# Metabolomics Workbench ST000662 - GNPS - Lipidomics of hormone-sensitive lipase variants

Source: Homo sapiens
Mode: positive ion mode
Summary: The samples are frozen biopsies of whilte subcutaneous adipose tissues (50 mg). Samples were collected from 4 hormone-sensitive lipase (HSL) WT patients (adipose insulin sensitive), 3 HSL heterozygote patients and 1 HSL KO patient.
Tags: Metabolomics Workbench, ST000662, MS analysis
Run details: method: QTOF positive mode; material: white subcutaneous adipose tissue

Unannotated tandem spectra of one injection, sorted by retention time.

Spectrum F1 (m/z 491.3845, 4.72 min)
{"mz": [491.3839, 59.0638, 125.0586, 195.0372, 433.3944, 433.2096, 433.3631, 176.0840, 151.0678, 203.1078, 119.0863, 100.1133, 205.1085],
 "relInt": [100, 83, 18, 16, 9, 4, 4, 4, 4, 3, 2, 1, 1]}

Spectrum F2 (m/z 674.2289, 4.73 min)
{"mz": [616.1771, 614.1816, 674.2298, 557.1636, 555.1676, 638.1547],
 "relInt": [100, 47, 22, 4, 2, 1]}

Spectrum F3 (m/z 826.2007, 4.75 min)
{"mz": [826.2014, 632.1714, 616.1782, 808.5795, 614.1608, 184.0725, 808.1888, 648.1643, 573.1650, 667.5337, 631.1630, 630.1628, 641.5182],
 "relInt": [100, 82, 13, 6, 4, 4, 3, 2, 1, 1, 1, 1, 1]}

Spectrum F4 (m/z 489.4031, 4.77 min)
{"mz": [489.3977, 429.3630, 447.3733, 59.0636, 165.0885, 431.3502, 428.3622, 166.0943, 204.1098, 446.3669, 205.1164, 203.1076, 487.8371, 237.0810],
 "relInt": [100, 28, 16, 13, 6, 4, 4, 4, 4, 4, 3, 3, 3, 3]}

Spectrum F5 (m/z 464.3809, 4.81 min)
{"mz": [464.3809, 446.3902, 429.3690, 404.3627, 165.0896, 419.3136, 167.0735, 446.3680, 168.0700, 165.0431, 447.4022, 177.0961, 428.3507, 428.3745],
 "relInt": [100, 37, 23, 22, 22, 14, 9, 7, 7, 6, 6, 5, 5, 5]}

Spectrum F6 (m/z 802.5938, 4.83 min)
{"mz": [802.5874, 784.5826, 184.0721, 617.5120, 743.4633, 564.3737, 185.0777, 619.4671, 661.4815, 744.5448, 766.5234, 375.2567, 684.4339],
 "relInt": [100, 13, 13, 3, 2, 1, 1, 1, 1, 1, 1, 1, 1]}

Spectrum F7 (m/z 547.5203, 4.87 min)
{"mz": [547.5182, 210.1860, 427.3557, 445.3665, 487.3777, 227.2104, 429.3690, 487.3277, 191.1061, 203.1073, 530.4865, 399.3650, 189.1295, 245.1525],
 "relInt": [100, 62, 52, 44, 31, 23, 18, 14, 12, 10, 9, 8, 8, 7]}

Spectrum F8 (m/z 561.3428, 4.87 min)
{"mz": [561.3471, 501.3338, 483.3165, 543.3311, 503.3857, 445.3669, 363.2663, 544.4097, 559.5535, 501.3083, 440.3129, 367.2340, 501.3562, 501.3848],
 "relInt": [100, 14, 13, 9, 7, 6, 6, 5, 4, 3, 3, 3, 2, 2]}

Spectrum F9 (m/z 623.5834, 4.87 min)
{"mz": [623.5790, 59.0640, 547.5133, 286.2464, 337.2702, 563.3503, 195.0369, 545.2769, 545.3547, 339.2955, 621.6082, 606.4346, 605.4867, 263.2372],
 "relInt": [100, 21, 18, 17, 17, 16, 10, 9, 8, 7, 7, 7, 7, 6]}

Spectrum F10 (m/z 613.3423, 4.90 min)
{"mz": [195.0353, 613.3403, 455.3483, 116.9691, 180.9761, 419.3619, 578.4433, 555.1817, 134.9778, 59.0637, 152.9883, 553.1776, 553.3037, 553.3303],
 "relInt": [100, 45, 12, 7, 4, 3, 2, 2, 1, 1, 1, 1, 1, 1]}

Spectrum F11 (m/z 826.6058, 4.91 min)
{"mz": [808.5836, 184.0730, 633.1751, 632.1689, 791.5788, 773.6021, 571.1793, 667.5215, 617.1768, 185.0756, 573.1688, 508.3706, 823.9717, 809.6316],
 "relInt": [100, 47, 19, 12, 5, 4, 4, 4, 3, 2, 2, 2, 2, 2]}

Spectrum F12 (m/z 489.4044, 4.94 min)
{"mz": [431.3525, 489.4023, 167.0696, 59.0639, 429.3729, 456.3571, 189.0911, 447.3871, 447.3660, 175.0742, 139.0747, 471.3186, 177.0890, 454.3532],
 "relInt": [100, 72, 16, 13, 12, 7, 4, 2, 2, 2, 2, 2, 2, 2]}

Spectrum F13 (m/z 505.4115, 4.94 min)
{"mz": [445.3677, 447.4066, 427.3572, 463.3784, 487.3802, 403.3585, 167.0710, 405.3770, 429.3970, 399.3624, 165.0904, 428.3589, 185.0814, 417.3660],
 "relInt": [100, 64, 58, 41, 36, 27, 21, 20, 19, 19, 18, 12, 11, 11]}

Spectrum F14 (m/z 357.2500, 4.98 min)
{"mz": [357.2496, 162.9466, 348.2445, 236.2369, 222.0196, 118.9208, 348.7460, 264.2692, 184.0741, 136.9311, 86.0986, 256.9647, 284.9666, 59.0651],
 "relInt": [100, 39, 34, 12, 9, 8, 5, 4, 4, 3, 3, 2, 2, 2]}

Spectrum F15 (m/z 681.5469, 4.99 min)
{"mz": [681.5521, 622.4777, 498.4852, 468.4724, 492.4749, 474.4659, 664.4586, 679.4016],
 "relInt": [100, 32, 15, 2, 1, 1, 1, 1]}

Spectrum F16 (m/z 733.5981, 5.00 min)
{"mz": [675.5440, 184.0734, 616.1755, 733.5937, 674.2275, 615.1851, 657.5325],
 "relInt": [100, 31, 21, 14, 3, 1, 1]}

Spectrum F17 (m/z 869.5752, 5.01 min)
{"mz": [675.5425, 184.0728, 869.5705],
 "relInt": [100, 24, 23]}

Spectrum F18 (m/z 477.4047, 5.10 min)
{"mz": [59.0638, 419.3517, 477.4009, 153.0557, 195.0376, 417.3323, 460.2856, 389.3606, 445.3727, 459.3747, 59.0856, 459.3399, 460.4244, 432.3556],
 "relInt": [100, 80, 30, 18, 6, 5, 5, 4, 4, 3, 3, 3, 2, 2]}

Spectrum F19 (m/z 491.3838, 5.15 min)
{"mz": [59.0636, 165.0888, 166.0927, 195.0340, 433.3674, 473.4130, 432.3475],
 "relInt": [100, 15, 12, 11, 8, 6, 6]}

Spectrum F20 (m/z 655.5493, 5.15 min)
{"mz": [655.5466, 339.2898, 637.5367, 321.2813, 614.1786, 357.3073, 638.1609, 281.2495, 619.5240, 597.4649, 595.2912, 263.2387, 195.0352, 340.2895],
 "relInt": [100, 69, 19, 18, 13, 10, 6, 5, 4, 4, 4, 3, 3, 2]}

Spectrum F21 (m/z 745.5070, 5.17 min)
{"mz": [713.4894, 642.4222, 616.1757, 184.0745, 711.2262, 617.1779, 557.1636, 604.5306, 550.4913, 709.5589, 549.4868],
 "relInt": [100, 16, 15, 4, 3, 2, 2, 2, 2, 1, 1]}

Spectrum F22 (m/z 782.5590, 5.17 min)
{"mz": [782.5675, 764.5583, 184.0732, 724.5430, 641.5148, 665.4773, 597.4847, 623.4951, 541.4761, 723.5406, 664.1921, 599.5037, 339.2891, 747.5735],
 "relInt": [100, 21, 12, 7, 3, 3, 2, 1, 1, 1, 1, 1, 1, 1]}

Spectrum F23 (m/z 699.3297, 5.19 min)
{"mz": [639.1592, 595.1713, 522.1421, 657.1742, 638.1534, 195.0346, 594.1675, 640.4688, 521.1415, 627.1682, 516.4678, 580.1508, 184.0706, 656.1699],
 "relInt": [100, 18, 13, 12, 5, 4, 3, 2, 2, 2, 2, 2, 2, 1]}

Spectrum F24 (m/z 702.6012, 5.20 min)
{"mz": [184.0733, 185.0761, 684.5499, 700.3385, 125.0001, 86.0980],
 "relInt": [100, 30, 6, 4, 4, 2]}

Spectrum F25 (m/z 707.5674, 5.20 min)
{"mz": [707.5656, 648.4952, 524.5022, 494.4940, 184.0726, 518.4941, 59.0635, 500.4817, 677.8374, 186.0754, 689.3396, 185.0746],
 "relInt": [100, 23, 13, 2, 2, 1, 1, 1, 1, 1, 1, 1]}

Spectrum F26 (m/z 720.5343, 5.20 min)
{"mz": [720.5337, 616.1780, 518.4945, 500.4846, 690.9987, 184.0744, 680.4291, 617.1798, 660.1373, 557.1599, 661.1429, 650.4214, 519.4904, 674.2320],
 "relInt": [100, 31, 8, 8, 4, 4, 3, 3, 2, 2, 2, 2, 2, 2]}

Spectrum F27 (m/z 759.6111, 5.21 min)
{"mz": [701.5590, 184.0731, 574.4973, 741.5570, 618.5177, 699.3508, 617.5079, 185.0764, 616.1722, 741.4698],
 "relInt": [100, 38, 3, 3, 3, 2, 1, 1, 1, 1]}

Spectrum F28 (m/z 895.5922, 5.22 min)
{"mz": [701.5585, 184.0723, 614.1646, 623.4920, 877.5859, 835.4769, 614.1885, 664.4913, 617.1802, 616.1993],
 "relInt": [100, 19, 6, 3, 2, 1, 1, 1, 1, 1]}

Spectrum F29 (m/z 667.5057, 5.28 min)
{"mz": [667.5058, 649.4939, 237.0835, 632.4960, 500.4133, 195.0345, 453.3401, 368.2501, 649.1717, 340.2910, 650.5140, 293.2121, 458.4024, 620.1601],
 "relInt": [100, 56, 20, 15, 14, 8, 5, 5, 5, 5, 4, 4, 4, 3]}

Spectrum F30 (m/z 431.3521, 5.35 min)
{"mz": [431.3563, 167.0706, 165.0910, 151.0754, 207.1016, 413.3419, 166.0942, 193.0858, 221.1171, 403.3550, 203.1062, 189.0910, 217.1211, 179.0700],
 "relInt": [100, 60, 16, 16, 12, 12, 11, 9, 7, 7, 6, 6, 5, 5]}

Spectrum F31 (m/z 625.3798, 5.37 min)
{"mz": [195.0360, 339.2903, 625.3790, 116.9684, 203.1795, 265.2520, 623.5343, 431.3513, 393.3007, 133.1020, 121.1014, 95.0860],
 "relInt": [100, 59, 47, 10, 5, 5, 5, 4, 3, 3, 2, 2]}

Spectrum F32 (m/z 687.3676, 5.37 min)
{"mz": [184.0748, 643.3556, 646.1656, 339.2845, 195.0333, 430.3773, 116.9742, 59.0692, 279.1447, 279.1612],
 "relInt": [100, 84, 63, 61, 56, 35, 27, 26, 14, 14]}

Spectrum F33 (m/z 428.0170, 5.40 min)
{"mz": [165.0915, 166.0934, 164.0721, 185.1175, 411.3336, 205.1251, 186.1183, 217.1180, 151.0744, 233.9969, 189.0980, 400.3534, 57.0770, 218.1283],
 "relInt": [100, 44, 26, 26, 19, 18, 17, 16, 15, 12, 11, 11, 8, 8]}

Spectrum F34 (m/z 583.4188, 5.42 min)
{"mz": [195.0361, 481.3987, 371.0563, 389.0642, 59.0640, 439.3348, 497.4034, 565.0888, 116.9677, 157.1224, 329.0092, 565.3654, 565.1055, 454.3913],
 "relInt": [100, 78, 72, 51, 27, 14, 13, 11, 11, 10, 9, 7, 5, 5]}

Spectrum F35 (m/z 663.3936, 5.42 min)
{"mz": [217.0177, 663.3932, 522.4615, 469.3654, 469.3272, 607.3810, 495.2682, 551.3367, 376.2715, 646.4869, 347.2338, 348.2385, 375.2641, 184.0742],
 "relInt": [100, 56, 45, 29, 18, 17, 17, 13, 10, 9, 9, 8, 7, 6]}

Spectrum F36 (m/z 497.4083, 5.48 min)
{"mz": [497.4084, 165.0908, 69.0473, 429.3715, 437.3372, 456.3441, 137.0993, 59.0615, 129.0577, 420.3503, 195.0337, 191.1077, 179.1008, 155.0681],
 "relInt": [100, 46, 21, 9, 6, 5, 2, 2, 1, 1, 1, 1, 1, 1]}

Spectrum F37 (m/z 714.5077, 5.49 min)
{"mz": [714.5030, 654.1214, 655.4302, 531.4389, 509.4574, 610.1490, 146.9807, 696.5372, 184.0759, 655.1188, 616.1841, 592.1482, 573.4901, 672.1420],
 "relInt": [100, 11, 11, 7, 4, 3, 3, 2, 2, 2, 2, 1, 1, 1]}

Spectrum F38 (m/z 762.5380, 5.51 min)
{"mz": [762.5402, 621.4863, 184.0730, 577.5090, 704.5211, 576.5068, 337.2745, 335.2583, 575.5043, 744.4907],
 "relInt": [100, 25, 19, 6, 1, 1, 1, 1, 1, 1]}

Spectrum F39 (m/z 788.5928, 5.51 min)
{"mz": [730.5379, 603.5248, 184.0735, 602.5204, 601.5179, 770.5952],
 "relInt": [100, 77, 18, 15, 11, 1]}

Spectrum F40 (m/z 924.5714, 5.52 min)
{"mz": [730.5366, 924.5678, 184.0729, 889.6392, 889.6897],
 "relInt": [100, 37, 13, 1, 1]}

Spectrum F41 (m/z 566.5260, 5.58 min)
{"mz": [490.3974, 59.0643, 430.3765, 566.5241, 489.3929, 429.3724, 506.4345, 177.0912, 60.0674, 488.8311, 548.4477, 402.3928, 488.4387, 549.4243],
 "relInt": [100, 60, 30, 26, 24, 15, 5, 4, 4, 3, 3, 2, 2, 2]}

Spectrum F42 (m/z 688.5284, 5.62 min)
{"mz": [688.5200, 547.4733, 184.0736, 306.2818, 450.2978],
 "relInt": [100, 78, 24, 1, 1]}

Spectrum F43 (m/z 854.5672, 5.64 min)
{"mz": [854.5649, 577.5179, 184.0738, 836.6147, 837.5527, 671.4877, 794.4948, 795.4771, 767.4608, 618.1918, 600.3005, 616.1790, 502.3326, 476.3072],
 "relInt": [100, 27, 13, 5, 4, 3, 3, 2, 1, 1, 1, 1, 1, 1]}

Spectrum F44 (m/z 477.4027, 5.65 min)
{"mz": [477.4045, 59.0632, 419.3470, 195.0335, 153.0550, 401.3361, 459.3839, 193.0877, 432.3327, 432.3620],
 "relInt": [100, 69, 5, 4, 3, 3, 2, 1, 1, 1]}

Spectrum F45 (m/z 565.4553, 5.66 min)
{"mz": [565.4536, 371.0553, 489.3941, 59.0642, 195.0362, 429.3739, 329.0062, 468.2793, 372.0605, 468.7779, 311.0019, 268.9521, 505.4254, 356.9754],
 "relInt": [100, 63, 62, 30, 22, 16, 12, 11, 11, 9, 8, 8, 5, 4]}

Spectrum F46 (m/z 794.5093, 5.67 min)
{"mz": [794.5100, 184.0739, 735.4370, 185.0770, 340.2935, 776.5616, 653.5601, 387.2901, 734.5745, 361.2773, 764.5472, 600.1534, 341.2923, 339.2883],
 "relInt": [100, 48, 18, 13, 9, 7, 7, 7, 6, 6, 6, 6, 5, 5]}

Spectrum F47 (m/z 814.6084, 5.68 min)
{"mz": [756.5541, 814.6075, 184.0739, 629.5430, 673.5148],
 "relInt": [100, 21, 18, 4, 1]}

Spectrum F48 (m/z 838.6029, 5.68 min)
{"mz": [780.5538, 838.6067, 184.0741, 653.5461],
 "relInt": [100, 22, 14, 2]}

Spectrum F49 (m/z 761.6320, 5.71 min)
{"mz": [703.5742, 184.0734, 761.6259, 685.5632, 701.3436, 576.5054],
 "relInt": [100, 34, 13, 1, 1, 1]}

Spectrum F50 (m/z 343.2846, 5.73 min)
{"mz": [184.0730, 264.2688, 343.2867, 125.0006, 256.2646, 86.0984, 265.2684, 236.2366, 82.0663, 185.0761, 71.0888, 57.0737, 98.9825, 81.0721],
 "relInt": [100, 88, 29, 18, 7, 6, 5, 5, 4, 3, 3, 3, 2, 2]}

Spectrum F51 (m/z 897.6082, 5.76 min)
{"mz": [703.5751, 184.0735, 897.6047, 577.5206],
 "relInt": [100, 22, 19, 3]}

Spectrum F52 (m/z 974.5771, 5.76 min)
{"mz": [780.5542, 974.5861, 184.0741, 782.5610, 778.1089, 914.4932, 939.6697, 778.0652, 903.6639],
 "relInt": [100, 37, 11, 4, 3, 2, 2, 1, 1]}

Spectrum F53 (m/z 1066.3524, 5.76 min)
{"mz": [1066.3444, 703.5738, 704.5854, 725.5683, 184.0732, 666.4629, 726.5507, 1062.9489, 618.1744, 872.1575, 726.5737, 715.0680, 616.1812, 1006.2108],
 "relInt": [100, 48, 34, 17, 8, 7, 7, 6, 5, 4, 4, 4, 4, 3]}

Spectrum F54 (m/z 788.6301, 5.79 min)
{"mz": [788.6232, 647.5038, 184.0738, 603.5344, 770.6179, 786.1262, 125.0004, 730.5370],
 "relInt": [100, 34, 32, 30, 2, 1, 1, 1]}

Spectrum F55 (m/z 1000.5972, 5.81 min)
{"mz": [806.5676, 616.1750, 1000.5959, 184.0730, 617.1774, 882.4371, 264.2681, 520.5070, 627.5289],
 "relInt": [100, 69, 28, 9, 2, 2, 2, 2, 1]}

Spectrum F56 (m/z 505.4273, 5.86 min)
{"mz": [505.4254, 445.3679, 167.0716, 427.3545, 463.3782, 447.3781, 403.3565, 59.0643, 487.3788, 179.0710, 209.0814, 165.0909, 417.3716, 429.3683],
 "relInt": [100, 92, 33, 32, 30, 26, 20, 18, 16, 12, 12, 10, 10, 10]}

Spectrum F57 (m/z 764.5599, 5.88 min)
{"mz": [764.5548, 623.5040, 184.0738, 706.5395, 337.2750, 762.1325, 579.5302, 526.3300, 125.0006, 478.3304, 330.2800, 621.5299, 203.1797, 86.0988],
 "relInt": [100, 97, 46, 21, 13, 5, 5, 5, 3, 2, 1, 1, 1, 1]}

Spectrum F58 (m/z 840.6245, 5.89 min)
{"mz": [782.5707, 655.5563, 184.0733, 654.5502, 653.5474, 627.5353, 651.5354, 544.3399],
 "relInt": [100, 33, 14, 7, 5, 2, 1, 1]}

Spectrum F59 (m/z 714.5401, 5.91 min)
{"mz": [573.4879, 184.0731],
 "relInt": [100, 19]}

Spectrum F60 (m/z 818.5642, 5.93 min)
{"mz": [818.5616, 184.0728, 520.3398, 627.5337, 601.5205, 760.5812, 262.0506, 783.5820, 599.4962, 519.4448, 192.0233, 522.3492, 185.0762, 758.5812],
 "relInt": [100, 12, 9, 6, 4, 3, 3, 2, 2, 2, 2, 1, 1, 1]}
